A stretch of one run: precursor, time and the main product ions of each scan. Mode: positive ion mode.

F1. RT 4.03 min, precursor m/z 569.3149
567.2864 2
569.3138 100

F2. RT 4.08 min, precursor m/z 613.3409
613.3422 100

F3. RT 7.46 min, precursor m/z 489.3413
446.1547 5
489.3396 100

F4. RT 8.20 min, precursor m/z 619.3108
499.3608 9
500.3556 2
539.3512 4
617.3737 3
619.3097 100

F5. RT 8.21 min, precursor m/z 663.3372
543.3857 6
563.4018 3
661.4023 2
663.3358 100

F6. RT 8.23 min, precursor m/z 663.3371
543.3824 6
544.4017 3
561.3876 2
663.3353 100

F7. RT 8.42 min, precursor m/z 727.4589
133.0859 4
727.4591 100

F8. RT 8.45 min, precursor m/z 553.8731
166.0916 4
333.1924 4
465.2494 4
551.3559 100
552.3590 38

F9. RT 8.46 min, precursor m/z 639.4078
639.4082 100

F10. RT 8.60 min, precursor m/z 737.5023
737.5016 100

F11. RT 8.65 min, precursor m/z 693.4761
693.4763 100

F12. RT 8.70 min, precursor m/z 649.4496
649.4481 100

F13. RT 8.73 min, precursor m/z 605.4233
605.4242 100

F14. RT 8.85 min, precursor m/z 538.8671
133.0863 52
144.0762 66
166.0886 57
177.1103 100
210.1133 27
289.1659 36
333.1897 61
340.3193 73
377.2149 83
385.2504 29

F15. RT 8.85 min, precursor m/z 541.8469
133.0871 8
144.0733 6
166.0898 11
177.1109 5
289.1624 6
333.1859 7
507.2842 5
541.8450 100

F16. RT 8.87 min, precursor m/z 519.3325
131.0664 2
133.0866 6
144.0763 7
166.0893 2
177.1126 3
188.1070 4
289.1604 4
333.1881 5
347.1678 3
377.2222 3
421.2412 3
451.1650 2
481.2607 2
516.3183 3
516.8230 5
517.3704 27
519.3312 100

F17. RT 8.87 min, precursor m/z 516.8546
133.0864 100
144.0749 46
166.0887 35
177.1125 99
178.1211 23
221.1370 29
287.1478 22
289.1652 46
333.1934 70
377.2137 48
413.1337 20
481.2570 36

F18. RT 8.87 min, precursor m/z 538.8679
133.0852 100
144.0796 35
166.0883 22
175.0964 25
221.1343 25
283.2644 26
378.2176 29

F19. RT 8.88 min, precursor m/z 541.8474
133.0834 19
215.1298 14
541.8475 100

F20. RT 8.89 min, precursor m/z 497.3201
117.0924 4
133.0867 8
144.0753 5
166.0913 4
177.1107 4
188.1040 2
199.0948 3
221.1379 3
289.1635 5
333.1887 3
334.1925 2
375.1992 2
377.2132 4
419.2213 2
481.2740 3
494.3140 5
494.8142 3
497.3181 100

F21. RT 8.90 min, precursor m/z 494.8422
124.0798 24
133.0841 100
144.0783 39
166.0897 57
177.1111 92
188.1042 30
221.1391 29
289.1598 62
331.1705 27
333.1883 99
375.1962 39
377.2119 46
391.1989 30
413.2909 23
419.2192 26
421.2390 36
427.2039 24
429.2716 25
481.2637 41
482.2674 31

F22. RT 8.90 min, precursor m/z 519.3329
133.0872 7
144.0775 4
162.9903 8
166.0841 4
177.1117 6
188.1048 5
333.1882 5
357.1992 5
359.2087 7
377.2161 4
421.2372 6
516.8207 4
517.3690 22
519.3322 100

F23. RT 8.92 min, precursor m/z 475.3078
133.0867 5
166.0879 4
177.1128 7
207.0553 2
221.1372 3
233.0731 3
333.1860 11
375.2189 3
377.2139 3
419.2237 5
472.3036 4
472.7932 3
473.3457 17
475.3055 100

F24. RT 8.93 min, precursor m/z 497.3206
144.0772 8
166.0921 6
177.1114 6
333.1841 6
427.2172 5
497.3200 100

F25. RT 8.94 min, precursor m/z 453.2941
133.0842 4
144.0762 4
166.0868 3
177.1120 8
289.1648 5
375.2088 3
450.7860 8
453.2936 100

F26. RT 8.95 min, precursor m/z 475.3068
133.0864 9
166.0860 8
221.1401 5
333.1851 9
377.2172 5
421.2404 5
437.2396 4
472.2906 5
472.7983 6
473.3478 19
475.3053 100

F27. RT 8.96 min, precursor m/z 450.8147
133.0859 100
144.0742 54
177.1122 47
188.1004 31
333.1862 45
437.2366 53

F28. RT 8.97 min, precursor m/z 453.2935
133.0847 9
144.0767 9
177.1182 7
333.1854 13
450.2868 6
453.2928 100

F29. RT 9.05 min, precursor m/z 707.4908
707.4913 100

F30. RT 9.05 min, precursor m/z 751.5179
751.5174 100

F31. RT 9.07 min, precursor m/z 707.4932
133.0844 1
707.4928 100

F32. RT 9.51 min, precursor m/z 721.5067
177.1104 2
721.5082 100

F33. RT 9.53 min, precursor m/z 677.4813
283.2632 1
677.4811 100

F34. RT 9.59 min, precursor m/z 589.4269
589.4285 100

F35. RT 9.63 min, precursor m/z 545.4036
545.4028 100

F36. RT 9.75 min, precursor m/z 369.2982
311.2923 14
354.3353 5
369.2963 100

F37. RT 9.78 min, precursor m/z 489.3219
133.0862 7
144.0752 10
177.1148 7
333.1870 5
377.2100 7
489.3204 100

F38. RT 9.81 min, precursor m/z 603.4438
603.3622 3
603.4440 100

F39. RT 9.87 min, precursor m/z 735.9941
133.0860 74
144.0748 98
166.0900 67
177.1105 100
188.1006 48
375.1920 45

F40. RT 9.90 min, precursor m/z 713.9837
133.0854 70
144.0748 45
166.0904 96
177.1121 100
188.1013 32
210.1198 68
232.1236 36
254.1409 37
311.2955 31
331.1767 36
333.1862 39
377.2233 36

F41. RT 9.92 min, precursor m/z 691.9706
117.0870 20
133.0867 100
144.0752 61
166.0894 39
177.1148 92
178.1189 18
188.1021 23
221.1376 28
232.1293 17
322.2442 16
333.1877 29
377.2148 31

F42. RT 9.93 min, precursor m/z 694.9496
117.0897 6
133.0856 16
144.0741 8
166.0905 6
188.1020 7
322.2428 6
421.2356 5
657.3666 10
691.4989 28
692.4999 27
694.9482 100

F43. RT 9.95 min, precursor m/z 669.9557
133.0862 100
144.0774 64
166.0903 58
177.1108 61
188.1026 18
210.1121 19
221.1378 23
333.1884 46
375.1991 18
377.2170 24
413.2885 24
465.2679 20
543.3843 19

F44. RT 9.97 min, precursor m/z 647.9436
124.0803 29
133.0863 60
144.0749 100
166.0907 51
177.1124 90
178.1163 28
221.1357 46
232.1274 31
333.1874 45
377.2154 51

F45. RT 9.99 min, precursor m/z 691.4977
691.1757 1
691.4969 100

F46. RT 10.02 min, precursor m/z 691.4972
691.4966 100

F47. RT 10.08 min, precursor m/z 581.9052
102.0644 15
133.0862 100
144.0765 44
166.0907 27
177.1131 44
221.1396 21
283.2612 67
284.2688 18
311.2959 14
377.2212 17

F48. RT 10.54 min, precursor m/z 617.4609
597.3772 5
617.4606 100

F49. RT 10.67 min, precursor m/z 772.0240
133.0852 100
144.0771 42
166.0905 22
175.0999 13
177.1134 48
188.1018 33
210.1151 15
221.1373 21
232.1279 13
287.1471 18
289.1763 13
333.1925 14
341.3375 18
377.2165 23
419.2280 15
486.3446 14

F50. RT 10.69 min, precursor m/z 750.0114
133.0858 59
144.0768 100
161.1208 19
166.0896 66
177.1111 71
188.1013 29
210.1145 30
221.1394 48
254.1405 43
289.1592 18
333.1945 39
375.1971 19
377.2139 34
378.2207 20
421.2443 25
750.0062 26

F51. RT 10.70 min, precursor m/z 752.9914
133.0855 6
144.0764 7
166.0898 7
177.1122 9
188.1002 7
199.0948 3
221.1393 4
232.1286 5
309.1933 4
377.2176 4
419.2255 3
421.2412 5
463.2550 4
752.9885 100

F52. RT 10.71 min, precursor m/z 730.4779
133.0874 8
144.0759 7
166.0911 6
177.1093 4
188.0999 4
254.1433 4
333.1934 4
421.2485 3
728.5048 4
730.4756 100

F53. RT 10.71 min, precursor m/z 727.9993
102.0662 23
124.0776 32
131.0705 27
133.0857 72
144.0755 66
146.0917 20
166.0894 96
177.1132 100
188.1016 52
210.1178 25
221.1387 55
232.1256 24
254.1370 30
333.1943 31
358.2614 22
377.2173 45
419.2300 20
421.2436 47
543.3801 23
657.3614 20
701.3989 23
728.0056 28

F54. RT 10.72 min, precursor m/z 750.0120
117.0946 28
133.0877 73
144.0778 66
166.0903 54
177.1100 100
188.1021 93
199.1244 33
221.1375 48
253.2930 36
377.2125 33
465.2698 26
750.0089 26

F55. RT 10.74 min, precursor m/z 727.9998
117.0913 26
124.0788 14
133.0858 100
144.0770 83
166.0898 71
177.1129 67
188.1008 33
210.1169 21
221.1420 19
314.2456 17
333.1879 14
377.2163 25
421.2444 18
455.3304 22
471.3368 15
485.3456 15
501.3378 16

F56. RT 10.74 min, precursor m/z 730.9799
133.0855 9
144.0730 10
177.1134 10
188.1074 4
232.1298 4
254.1412 4
333.1879 4
377.2145 4
557.4033 5
730.9785 100

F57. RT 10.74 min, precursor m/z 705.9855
133.0860 83
144.0762 80
155.1014 25
166.0893 54
177.1114 100
188.1031 30
210.1158 32
221.1394 41
232.1298 15
254.1442 17
265.1604 20
309.1967 23
333.1907 33
375.2018 14
377.2206 28
385.3658 21
419.2285 18
427.3062 17
443.2915 26
613.3391 18
701.4040 18
705.9820 16

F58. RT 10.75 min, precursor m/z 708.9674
133.0872 4
144.0786 12
157.0818 3
166.0877 6
177.1096 12
188.1023 5
210.1151 5
289.1674 3
333.1848 4
336.2602 2
377.2169 5
421.2451 4
525.2885 3
701.3973 2
708.9655 100

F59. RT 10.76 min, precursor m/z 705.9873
102.0672 13
111.1179 14
124.0808 23
133.0866 100
144.0765 47
155.0962 19
166.0899 81
175.0979 17
177.1119 93
188.1035 32
210.1166 28
221.1392 60
232.1314 18
333.1889 35
377.2196 48
421.2393 50
465.2697 13
485.3434 16
499.3698 13
513.3776 13
657.3624 13
701.3973 12

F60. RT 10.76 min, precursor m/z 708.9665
131.0711 3
133.0851 6
144.0775 7
166.0885 8
177.1135 5
188.1011 3
199.0900 2
210.1125 2
221.1381 2
333.1907 3
377.2157 6
420.2185 2
421.2475 3
457.3143 2
463.2477 2
483.3554 3
513.3568 2
543.3915 2
708.9656 100

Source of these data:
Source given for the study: Homo sapiens
MS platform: maXis
Health: no asthma
Material: child mattress dust
Study: Mattress Dust
Tags: asthma
Accession: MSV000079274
